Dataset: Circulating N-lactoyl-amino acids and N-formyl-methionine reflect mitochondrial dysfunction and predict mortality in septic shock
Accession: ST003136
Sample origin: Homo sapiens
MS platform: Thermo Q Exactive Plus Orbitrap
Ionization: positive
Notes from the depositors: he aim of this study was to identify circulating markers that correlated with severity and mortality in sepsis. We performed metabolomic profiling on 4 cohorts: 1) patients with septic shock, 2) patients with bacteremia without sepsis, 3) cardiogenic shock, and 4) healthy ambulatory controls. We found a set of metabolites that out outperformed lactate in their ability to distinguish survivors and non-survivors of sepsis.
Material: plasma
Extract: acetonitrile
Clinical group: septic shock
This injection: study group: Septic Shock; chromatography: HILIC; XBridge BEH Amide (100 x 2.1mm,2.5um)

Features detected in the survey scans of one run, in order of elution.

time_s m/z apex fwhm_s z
119 247.052 8.0e4 9 -
119 212.149 7.1e4 10 -
119 157.076 6.8e4 15 -
119 173.071 6.4e4 32 -
119 299.183 6.2e4 17 -
119 217.106 6.0e4 17 -
119 726.559 5.4e4 13 -
119 915.811 5.3e4 10 -
119 544.268 5.3e4 10 -
119 621.210 5.3e4 9 -
119 138.066 5.0e4 15 -
119 133.101 4.8e4 9 -
120 76.076 1.3e5 13 -
120 304.230 1.1e5 23 -
120 277.201 8.7e4 24 -
120 133.086 7.7e4 13 -
120 365.253 4.3e4 18 -
121 647.354 4.6e4 13 -
122 165.066 3.8e5 12 -
122 388.254 2.1e5 16 -
122 227.175 1.8e5 13 -
122 173.078 1.7e5 10 -
122 432.280 1.7e5 16 -
122 143.118 1.6e5 13 -
122 89.060 1.1e5 11 -
122 101.060 8.7e4 12 -
122 357.282 8.3e4 22 -
122 223.084 6.8e4 10 -
124 126.091 8.6e5 12 1
124 151.097 8.4e5 10 1
124 589.302 7.0e5 22 1
124 261.065 5.6e5 35 -
124 243.182 4.8e5 11 -
124 244.191 4.4e5 18 1
124 226.180 3.9e5 20 -
124 379.249 3.8e5 21 -
124 207.110 3.5e5 11 -
124 125.107 3.1e5 12 -
124 206.139 2.2e5 12 -
124 168.123 2.1e5 10 -
